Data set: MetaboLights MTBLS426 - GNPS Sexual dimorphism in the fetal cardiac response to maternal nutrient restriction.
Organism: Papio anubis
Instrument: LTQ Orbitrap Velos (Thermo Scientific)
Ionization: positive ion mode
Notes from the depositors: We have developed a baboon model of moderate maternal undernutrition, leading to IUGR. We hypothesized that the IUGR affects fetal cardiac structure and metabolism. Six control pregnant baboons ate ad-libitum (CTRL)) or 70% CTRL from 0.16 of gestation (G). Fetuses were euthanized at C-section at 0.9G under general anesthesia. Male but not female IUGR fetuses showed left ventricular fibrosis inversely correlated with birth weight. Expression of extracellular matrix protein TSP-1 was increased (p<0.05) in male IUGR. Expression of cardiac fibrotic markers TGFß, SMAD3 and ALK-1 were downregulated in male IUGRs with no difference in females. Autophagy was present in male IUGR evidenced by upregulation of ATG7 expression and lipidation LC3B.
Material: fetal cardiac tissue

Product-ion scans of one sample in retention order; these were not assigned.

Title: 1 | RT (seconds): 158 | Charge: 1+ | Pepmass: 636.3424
<619.4171, 100>
<618.2791, 2>
<601.3873, 21>
<573.3625, 11>
<517.4474, 4>
<455.3349, 2>
<411.2866, 3>
<367.2237, 4>
<323.1402, 6>
<279.0684, 5>
<235.0146, 5>
<191.0815, 2>
//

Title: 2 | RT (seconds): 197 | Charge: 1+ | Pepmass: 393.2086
<385.3147, 29>
<376.8426, 3>
<376.2097, 3>
<361.8690, 6>
<361.1631, 6>
<349.0461, 3>
<333.0649, 12>
<319.2511, 3>
<317.7705, 9>
<311.7385, 5>
<311.0097, 100>
<309.9310, 7>
<303.2269, 3>
<282.0362, 5>
<281.1657, 22>
<279.9861, 7>
<275.1710, 6>
<258.2980, 5>
<251.2676, 6>
<244.1684, 2>
<228.9559, 11>
<227.1550, 4>
<226.2003, 5>
<199.0868, 5>
<176.0638, 31>
<164.0202, 3>
<150.1406, 2>
<140.1021, 4>
//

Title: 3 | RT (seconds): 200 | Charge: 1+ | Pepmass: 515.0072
<268.9984, 48>
<186.9952, 100>
<104.9921, 34>
//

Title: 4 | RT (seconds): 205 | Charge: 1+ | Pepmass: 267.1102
<254.2337, 2>
<253.0880, 15>
<249.2365, 56>
<235.0629, 11>
<231.2933, 5>
<224.1106, 3>
<222.9977, 12>
<221.1982, 42>
<208.1209, 100>
<204.0165, 2>
<190.0702, 4>
<186.1755, 3>
<185.0734, 40>
<180.9261, 5>
<160.9310, 19>
<151.9511, 6>
<146.0841, 18>
<144.9198, 93>
<119.0931, 5>
<117.0876, 6>
<112.0849, 8>
<109.0263, 5>
//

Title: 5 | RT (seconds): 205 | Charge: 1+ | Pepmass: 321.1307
<304.1676, 28>
<303.0848, 82>
<289.0959, 12>
<277.1648, 25>
<275.3168, 7>
<252.2607, 5>
<246.2117, 9>
<245.0825, 13>
<243.2589, 5>
<238.9844, 47>
<232.0213, 9>
<227.2869, 7>
<225.0874, 8>
<222.9786, 53>
<220.9873, 48>
<219.0007, 5>
<204.8000, 5>
<204.0603, 100>
<195.0983, 7>
<193.1210, 16>
<192.0581, 79>
<191.0431, 12>
<180.1129, 25>
<163.0577, 5>
<160.8875, 5>
<160.0962, 13>
<158.9266, 13>
<145.1603, 28>
//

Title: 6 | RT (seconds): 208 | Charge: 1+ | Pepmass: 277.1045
<260.2034, 8>
<259.2567, 100>
<248.9991, 5>
<217.8386, 6>
<203.1909, 18>
<179.1646, 27>
<177.0560, 13>
<163.0066, 7>
<148.0277, 10>
<147.0614, 11>
<127.9717, 2>
<96.9711, 14>
//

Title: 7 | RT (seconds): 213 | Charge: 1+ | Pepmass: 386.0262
<377.8052, 74>
<369.9945, 5>
<369.2494, 5>
<351.7731, 10>
<341.2359, 62>
<287.8141, 67>
<271.7979, 6>
<257.1024, 8>
<253.9139, 7>
<250.9804, 96>
<250.0886, 75>
<247.2939, 11>
<241.0936, 9>
<231.2034, 12>
<229.2468, 11>
<227.2013, 12>
<222.9343, 11>
<215.2130, 5>
<205.1777, 6>
<201.0881, 10>
<195.9761, 9>
<192.1662, 8>
<174.0070, 100>
<163.0864, 5>
<159.0323, 10>
<145.0223, 6>
<134.9438, 19>
<109.0946, 8>
//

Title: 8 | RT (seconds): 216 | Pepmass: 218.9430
<160.0676, 88>
<159.0648, 100>
<155.0296, 40>
<112.9128, 44>
<105.9956, 41>
<98.9613, 43>
<94.1329, 46>
//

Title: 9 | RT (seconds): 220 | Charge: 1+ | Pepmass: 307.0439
<298.3684, 12>
<289.0518, 25>
<288.2590, 3>
<271.1724, 3>
<270.2196, 6>
<254.1168, 6>
<245.1051, 4>
<237.2102, 3>
<232.1544, 6>
<223.9486, 3>
<215.2164, 4>
<174.9978, 100>
<164.0091, 3>
<130.9646, 5>
<130.0011, 7>
<116.0485, 8>
<88.9995, 3>
<76.0356, 6>
//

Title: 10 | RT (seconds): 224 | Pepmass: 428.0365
<420.3019, 27>
<419.5092, 24>
<416.7185, 62>
<411.3233, 43>
<410.2942, 72>
<396.1337, 17>
<384.3729, 33>
<348.1251, 37>
<330.3002, 11>
<318.9814, 48>
<313.1976, 20>
<299.1978, 15>
<292.1111, 18>
<279.1432, 14>
<270.3225, 40>
<269.2404, 54>
<265.1575, 38>
<263.0103, 14>
<251.1479, 12>
<243.1758, 77>
<221.1142, 83>
<199.1915, 52>
<136.0297, 100>
<133.0671, 53>
<131.0619, 18>
<130.0103, 11>
<128.8794, 12>
<99.0202, 15>
//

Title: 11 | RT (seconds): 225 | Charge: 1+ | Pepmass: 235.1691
<218.0043, 5>
<217.1153, 14>
<207.1878, 100>
<191.0210, 3>
<179.2068, 5>
<171.1269, 4>
<164.0070, 3>
<163.1250, 5>
<147.0379, 22>
<139.1679, 4>
<133.0857, 11>
<131.0175, 10>
<121.1460, 3>
<119.0965, 2>
<118.1396, 7>
<103.0847, 33>
<87.0501, 3>
//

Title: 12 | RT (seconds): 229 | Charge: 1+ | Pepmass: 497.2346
<488.8794, 41>
<488.1600, 100>
<479.9730, 18>
<479.1797, 29>
<470.9634, 2>
//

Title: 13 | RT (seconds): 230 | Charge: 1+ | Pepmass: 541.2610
<533.4440, 4>
<532.4744, 100>
<524.0576, 16>
<523.2780, 22>
<514.7534, 2>
<503.4400, 2>
<481.3291, 2>
<423.4744, 4>
<341.3174, 5>
<295.7553, 2>
<284.2556, 2>
<202.1383, 3>
//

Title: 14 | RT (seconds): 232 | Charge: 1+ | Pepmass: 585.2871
<577.5012, 4>
<576.4647, 100>
<568.4624, 5>
<567.5396, 33>
<558.9943, 3>
<554.4962, 3>
<523.4498, 2>
<494.1210, 2>
<485.4762, 37>
<467.3627, 16>
<402.2207, 5>
<385.2802, 13>
<302.2539, 3>
<284.2358, 14>
<202.1259, 3>
//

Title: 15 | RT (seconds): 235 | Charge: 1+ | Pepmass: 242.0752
<225.0063, 34>
<224.0284, 100>
<223.0627, 15>
<207.0169, 18>
<198.1497, 11>
<197.0665, 11>
<196.1054, 4>
<185.1395, 4>
<184.0842, 28>
<178.9619, 4>
//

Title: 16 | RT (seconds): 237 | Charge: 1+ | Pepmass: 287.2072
<270.0793, 39>
<269.1411, 96>
<259.2141, 8>
<258.2611, 5>
<255.1840, 100>
<252.2351, 9>
<245.8978, 2>
<244.8500, 7>
<243.9378, 6>
<243.0315, 12>
<227.9328, 4>
<227.2407, 5>
<212.9791, 23>
<204.9039, 12>
<201.2364, 10>
<200.2462, 11>
<187.0338, 23>
<185.2317, 16>
<184.0363, 18>
<183.1056, 13>
<177.1036, 6>
<138.0808, 7>
<112.9560, 3>
<101.0647, 7>
<98.0817, 6>
<91.0551, 9>
//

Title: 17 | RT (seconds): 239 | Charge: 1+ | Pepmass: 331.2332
<256.2177, 11>
<199.1486, 24>
<187.1186, 10>
<185.0945, 100>
//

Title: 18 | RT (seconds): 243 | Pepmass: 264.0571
<247.1115, 49>
<246.1261, 100>
<244.9360, 19>
<240.9858, 25>
<229.1596, 8>
<222.1745, 28>
<204.0994, 24>
<202.8707, 11>
<195.0240, 17>
<185.1124, 10>
<180.9727, 7>
<164.1714, 6>
<153.1290, 9>
<149.0926, 4>
<147.9725, 14>
<135.0546, 19>
<125.0873, 5>
<108.9667, 5>
<97.1046, 8>
<88.0342, 4>
//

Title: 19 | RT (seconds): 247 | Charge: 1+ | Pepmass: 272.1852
<255.0985, 43>
<254.2197, 100>
<244.2355, 2>
<242.0600, 5>
<240.1170, 6>
<237.0577, 18>
<236.2915, 12>
<228.1928, 8>
<227.0563, 5>
<226.1896, 4>
<218.1276, 3>
<198.0315, 6>
<150.0464, 4>
<140.1255, 87>
<126.1430, 5>
<123.1046, 14>
<122.0545, 3>
<115.0964, 7>
<84.0860, 3>
//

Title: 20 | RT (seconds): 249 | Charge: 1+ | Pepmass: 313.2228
<296.1845, 7>
<295.2571, 7>
<285.3245, 7>
<281.1292, 3>
<269.1289, 3>
<268.1700, 5>
<267.0891, 3>
<238.2104, 7>
<237.2164, 4>
<212.2307, 6>
<201.0903, 100>
<199.1122, 17>
<195.2241, 3>
<171.1143, 32>
<169.0467, 16>
<86.0539, 4>
//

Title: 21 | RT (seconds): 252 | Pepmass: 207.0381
<189.2338, 18>
<179.0445, 100>
<170.0951, 7>
<149.0099, 4>
<138.9684, 14>
<137.0825, 4>
<134.9605, 6>
<125.0765, 4>
//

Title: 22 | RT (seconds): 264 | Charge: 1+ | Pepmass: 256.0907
<239.1464, 9>
<238.0890, 71>
<228.1255, 3>
<227.2556, 8>
<225.0685, 19>
<224.1920, 14>
<213.2667, 6>
<212.1920, 9>
<210.2451, 6>
<207.0534, 8>
<199.1452, 14>
<198.1879, 5>
<197.2035, 22>
<196.1565, 100>
<195.0045, 24>
<182.0387, 12>
<179.0094, 7>
<167.9951, 4>
<166.1909, 4>
<155.1612, 5>
<154.0117, 2>
<111.0779, 4>
//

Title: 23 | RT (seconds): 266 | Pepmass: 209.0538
<191.0679, 58>
<181.0898, 100>
<168.0031, 4>
<166.8217, 6>
<151.0547, 10>
<142.9332, 6>
<140.9338, 36>
<136.0956, 4>
<133.1366, 7>
<126.9244, 4>
<66.9527, 8>
//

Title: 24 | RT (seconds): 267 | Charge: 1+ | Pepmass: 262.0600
<262.0603, 100>
<245.9127, 1>
<200.8290, 2>
<167.9708, 2>
//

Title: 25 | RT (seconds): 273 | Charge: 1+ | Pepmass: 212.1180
<194.0385, 37>
<183.1980, 5>
<180.2056, 100>
<176.9930, 12>
<175.9517, 13>
<156.1157, 12>
<154.0461, 10>
<153.0910, 6>
<147.9844, 12>
<142.0713, 6>
<127.1496, 16>
<119.0967, 9>
<94.0142, 6>
//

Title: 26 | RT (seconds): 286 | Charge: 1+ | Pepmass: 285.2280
<267.2804, 2>
<242.2898, 4>
<228.2354, 10>
<197.1538, 3>
<185.0666, 100>
<143.1306, 12>
//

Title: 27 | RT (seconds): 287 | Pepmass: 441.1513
<424.3185, 6>
<423.2495, 42>
<421.4809, 3>
<409.2784, 2>
<406.3699, 2>
<405.3766, 3>
<397.4568, 4>
<380.4250, 4>
<341.2531, 100>
<305.1597, 17>
<302.2149, 14>
<301.2019, 8>
<287.3188, 2>
<283.2107, 3>
<269.0919, 4>
<258.1972, 11>
<238.0273, 67>
<202.1011, 3>
<184.1497, 40>
<140.0953, 21>
<101.9962, 23>
//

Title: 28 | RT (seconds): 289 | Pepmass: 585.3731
<585.3737, 100>
<485.3528, 1>
<485.2846, 4>
<467.3499, 1>
<402.2115, 1>
<385.2692, 7>
<302.1929, 1>
<284.1850, 19>
<202.1068, 3>
<184.1694, 15>
<184.0733, 1>
<146.1804, 1>
<123.1155, 1>
<102.0910, 1>
//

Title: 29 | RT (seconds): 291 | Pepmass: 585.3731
<576.4681, 3>
<567.9998, 3>
<567.3914, 4>
<486.6505, 3>
<485.4157, 41>
<468.4631, 2>
<467.4098, 13>
<385.3383, 17>
<302.2184, 5>
<285.1513, 3>
<284.1409, 100>
<202.0821, 4>
<184.0812, 49>
//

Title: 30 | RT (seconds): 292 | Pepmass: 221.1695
<204.0728, 32>
<203.0334, 37>
<194.8646, 4>
<193.1127, 100>
<180.0844, 7>
<171.2050, 59>
<167.2176, 7>
<164.1012, 24>
<163.2063, 9>
<161.0961, 20>
<157.0643, 5>
<151.1147, 44>
<125.0828, 7>
<123.0584, 6>
<120.9773, 7>
<110.9357, 6>
<102.0629, 24>
<93.0322, 7>
<81.0605, 4>
<61.8903, 5>
//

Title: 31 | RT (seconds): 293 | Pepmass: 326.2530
<318.2108, 28>
<309.2321, 31>
<308.2771, 100>
<291.2116, 12>
<289.3369, 12>
<285.9085, 12>
<282.0560, 8>
<281.2377, 25>
<268.0475, 8>
<267.2640, 68>
<263.2309, 24>
<251.0330, 78>
<250.0906, 25>
<219.1733, 13>
<215.1998, 23>
<200.1193, 16>
<195.0064, 9>
<185.0887, 12>
<183.0450, 12>
<181.1405, 16>
<178.0240, 20>
<177.0882, 39>
<174.9428, 39>
<161.0404, 17>
<160.1996, 12>
<142.0422, 14>
<128.9026, 19>
<123.1646, 13>
//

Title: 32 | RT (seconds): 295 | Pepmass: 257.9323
<240.1942, 6>
<239.0836, 19>
<226.0535, 10>
<208.0415, 7>
<184.0724, 11>
<174.0800, 5>
<173.0402, 4>
<160.0833, 6>
<104.1067, 100>
//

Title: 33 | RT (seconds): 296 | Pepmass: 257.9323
<254.0926, 3>
<241.8390, 2>
<241.1341, 36>
<240.1143, 34>
<239.2623, 2>
<226.1591, 11>
<225.1944, 6>
<223.1346, 7>
<211.1919, 5>
<187.9559, 7>
<180.1049, 2>
<179.0756, 8>
<169.1073, 4>
<166.1944, 2>
<150.9475, 4>
<150.1265, 3>
<146.1128, 3>
<139.0325, 2>
<131.0851, 7>
<117.1178, 2>
<104.0465, 100>
<58.0895, 3>
//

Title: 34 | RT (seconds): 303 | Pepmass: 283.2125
<266.1259, 4>
<265.1674, 100>
<252.2062, 3>
<251.1995, 2>
<224.1339, 2>
<223.0181, 2>
<214.2615, 4>
<213.1352, 2>
<205.1669, 3>
<199.2253, 63>
<195.1202, 3>
<177.1277, 8>
<166.9644, 2>
<147.0826, 4>
<133.1112, 11>
<129.0171, 6>
<119.0462, 21>
<111.0510, 6>
<89.1121, 6>
//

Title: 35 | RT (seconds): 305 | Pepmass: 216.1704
<211.0578, 5>
<185.1931, 99>
<181.0606, 61>
<175.0867, 8>
<174.1200, 8>
<172.2177, 6>
<163.1056, 34>
<158.0359, 4>
<155.9734, 18>
<154.0876, 3>
<147.1123, 9>
<143.1189, 5>
<116.0920, 7>
<86.0772, 8>
<84.0294, 100>
//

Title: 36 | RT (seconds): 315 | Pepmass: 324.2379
<224.8716, 78>
<162.8284, 97>
<159.0986, 100>
<130.1606, 96>
//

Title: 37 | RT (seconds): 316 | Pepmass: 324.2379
<307.2674, 26>
<306.3495, 51>
<296.1062, 4>
<292.2188, 4>
<289.1489, 5>
<288.2930, 6>
<281.0261, 9>
<279.1919, 100>
<271.0112, 3>
<268.2325, 9>
<264.2242, 8>
<254.2343, 3>
<250.1288, 3>
<249.0545, 3>
<237.1429, 3>
<202.1288, 7>
<184.1855, 4>
<153.0572, 8>
<131.1299, 3>
<111.9935, 2>
<97.0062, 2>
<86.9565, 4>
//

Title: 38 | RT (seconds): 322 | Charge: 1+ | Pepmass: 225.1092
<209.0480, 3>
<208.1207, 16>
<207.1073, 89>
<193.0308, 42>
<189.1921, 9>
<184.0020, 5>
<181.9936, 3>
<181.1904, 9>
<179.1768, 18>
<167.0739, 21>
<165.1187, 13>
<153.0783, 2>
<151.0664, 3>
<150.0640, 100>
<149.0757, 3>
<137.0912, 10>
<133.9996, 3>
<109.0150, 4>
<96.9404, 4>
//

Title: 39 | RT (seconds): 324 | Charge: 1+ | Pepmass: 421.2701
<413.3342, 11>
<412.5006, 100>
<411.1492, 9>
<404.1643, 69>
<403.2542, 37>
<402.6505, 21>
<392.6926, 10>
<390.2726, 11>
<389.3243, 28>
<386.4389, 8>
<380.9049, 20>
<376.3172, 13>
<371.2621, 24>
<363.1940, 19>
<361.4409, 20>
<359.3167, 12>
<358.2778, 25>
<356.8559, 11>
<341.3092, 9>
<325.3832, 17>
<320.9427, 28>
<307.3405, 9>
<253.0562, 8>
<219.8709, 8>
<208.0811, 12>
<198.2329, 11>
<193.0018, 12>
<155.0228, 56>
//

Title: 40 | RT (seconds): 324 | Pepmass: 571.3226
<571.3205, 100>
<445.4883, 2>
<402.2084, 4>
<397.2341, 4>
<371.2173, 100>
<331.1857, 8>
<324.2162, 6>
<284.1832, 3>
<273.8129, 2>
<225.2712, 2>
<204.9912, 2>
<202.1071, 44>
<186.9049, 2>
<123.1165, 22>
//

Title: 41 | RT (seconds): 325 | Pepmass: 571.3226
<562.4886, 5>
<554.5445, 2>
<553.3030, 5>
<546.9260, 3>
<533.3716, 3>
<524.4743, 7>
<495.5926, 8>
<486.5078, 2>
<485.1527, 3>
<453.3882, 7>
<451.3732, 2>
<448.3853, 2>
<402.4359, 3>
<397.3845, 5>
<372.3484, 13>
<371.2512, 100>
<367.3873, 2>
<343.1311, 4>
<331.1973, 4>
<325.3220, 3>
<324.3875, 3>
<323.1633, 2>
<241.1671, 2>
<202.1196, 21>
<144.9932, 4>
//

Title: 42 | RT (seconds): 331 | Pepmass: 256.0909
<239.2058, 98>
<238.1878, 100>
<225.1641, 24>
<224.0385, 18>
<221.1505, 16>
<220.1487, 7>
<215.9276, 4>
<211.0927, 8>
<209.1217, 3>
<199.1814, 3>
<196.1192, 2>
<188.1767, 5>
<179.0427, 4>
<172.9381, 3>
<172.1971, 3>
<159.1246, 12>
<149.1105, 5>
<140.0142, 11>
<134.9518, 4>
<121.1140, 3>
<112.1128, 2>
//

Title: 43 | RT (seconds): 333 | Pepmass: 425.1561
<407.3443, 100>
<397.4437, 12>
<395.1962, 9>
<393.2252, 11>
<391.3365, 15>
<389.3309, 12>
<385.1605, 8>
<383.2491, 36>
<381.8645, 20>
<367.0271, 25>
<365.1120, 54>
<363.1073, 14>
<337.4133, 8>
<323.1797, 15>
<321.0782, 10>
<303.2019, 21>
<302.3021, 15>
<295.1444, 25>
<291.0786, 9>
<267.2192, 18>
<258.1724, 19>
<241.1789, 10>
<217.8016, 15>
<184.1864, 44>
<168.0291, 29>
<165.9466, 9>
<164.8510, 11>
<102.0960, 12>
//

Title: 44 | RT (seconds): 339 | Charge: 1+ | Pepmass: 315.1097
<298.2625, 19>
<297.2551, 42>
<283.1115, 100>
<279.2231, 12>
<274.1736, 3>
<272.2574, 3>
<271.1859, 11>
<270.3139, 5>
<269.1411, 10>
<266.0854, 4>
<256.2003, 24>
<255.1237, 47>
<251.1103, 6>
<243.0942, 2>
<227.1476, 6>
<212.1491, 17>
<209.2608, 3>
<205.1075, 9>
<195.0204, 2>
<185.1224, 2>
<181.1716, 4>
<169.1970, 2>
<153.1364, 7>
<146.8903, 3>
<120.9213, 2>
<117.0515, 3>
<85.9911, 3>
<85.0752, 9>
//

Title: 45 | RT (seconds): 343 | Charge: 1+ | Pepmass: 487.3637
<479.2721, 5>
<476.8887, 7>
<470.2690, 18>
<469.4120, 19>
<455.1354, 13>
<452.4422, 7>
<431.3109, 100>
<430.4566, 6>
<429.4132, 8>
<414.4367, 5>
<411.3728, 7>
<401.2261, 5>
<387.3023, 27>
<386.2967, 25>
<385.3893, 7>
<375.2322, 25>
<347.3311, 4>
<343.2155, 5>
<309.0707, 5>
<304.2180, 6>
<303.3257, 11>
<302.2048, 10>
<287.2784, 7>
<265.1933, 5>
<185.2024, 33>
<184.1274, 50>
<129.1210, 5>
<102.0224, 5>
//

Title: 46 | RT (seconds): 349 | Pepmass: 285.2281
<285.2282, 48>
<242.1863, 2>
<228.1702, 5>
<222.9686, 24>
<210.0276, 3>
<201.1598, 11>
<199.1447, 3>
<197.1281, 5>
<186.9904, 2>
<185.1282, 100>
<182.0219, 39>
<160.9762, 17>
<143.1541, 25>
<141.1387, 4>
<124.9997, 10>
<120.0525, 2>
<119.0492, 3>
<116.0704, 4>
<98.9838, 4>
//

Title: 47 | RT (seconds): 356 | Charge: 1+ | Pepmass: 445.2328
<436.9628, 33>
<435.9983, 5>
<429.2027, 100>
<428.3139, 19>
<427.3122, 50>
<426.3271, 3>
<422.1654, 4>
<409.4442, 15>
<403.6605, 4>
<399.3174, 3>
<392.4678, 5>
<391.3680, 3>
<386.8003, 3>
<385.2343, 3>
<383.3125, 5>
<382.2688, 3>
<375.2896, 4>
<373.2787, 4>
<371.2050, 3>
<369.1722, 4>
<368.1362, 5>
<361.1273, 5>
<359.1948, 4>
<345.1096, 3>
<340.8646, 10>
<326.6986, 5>
<295.1166, 4>
<168.0332, 5>
//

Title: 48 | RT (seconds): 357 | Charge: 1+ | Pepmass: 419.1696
<411.4893, 6>
<410.8526, 12>
<402.2901, 39>
<401.2415, 100>
<392.4272, 24>
<388.3499, 7>
<387.2901, 8>
<384.3585, 7>
<377.2985, 13>
<374.3558, 9>
<360.3698, 6>
<357.0104, 5>
<349.4277, 13>
<345.2841, 13>
<323.2813, 13>
<293.2826, 5>
<291.3286, 12>
<283.2802, 8>
<277.3471, 4>
<275.2142, 23>
<267.0790, 5>
<265.2075, 48>
<207.9990, 7>
<200.9968, 9>
<197.1787, 6>
<193.0959, 4>
<187.1161, 10>
<155.1192, 4>
//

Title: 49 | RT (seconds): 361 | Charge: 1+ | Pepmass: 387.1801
<369.1793, 5>
<355.3055, 2>
<329.2406, 5>
<281.1048, 45>
<265.1161, 10>
<263.0893, 13>
<245.1194, 4>
<233.1513, 4>
<144.9677, 5>
<136.9784, 4>
<126.9918, 18>
<118.9936, 7>
<104.9966, 100>
<97.0611, 3>
//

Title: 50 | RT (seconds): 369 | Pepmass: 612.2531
<226.0802, 100>
<225.0866, 9>
<224.0833, 14>
<209.0536, 54>
<208.0588, 5>
<207.0567, 7>
<181.0590, 10>
<127.0119, 6>
//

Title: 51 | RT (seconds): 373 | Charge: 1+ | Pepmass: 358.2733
<341.3700, 100>
<340.1753, 51>
<338.9170, 4>
<325.7769, 5>
<316.9177, 6>
<305.2278, 8>
<302.2502, 5>
<300.3118, 3>
<298.2700, 6>
<294.1907, 4>
<282.8813, 4>
<276.3173, 6>
<275.2550, 3>
<256.0182, 8>
<246.1949, 7>
<244.3060, 6>
<238.2614, 3>
<230.1368, 3>
<226.2091, 7>
<213.1976, 15>
<201.0960, 15>
<195.1158, 3>
<185.0715, 4>
<168.0360, 3>
<158.0525, 3>
<152.9801, 9>
<134.0498, 3>
<102.9965, 7>
//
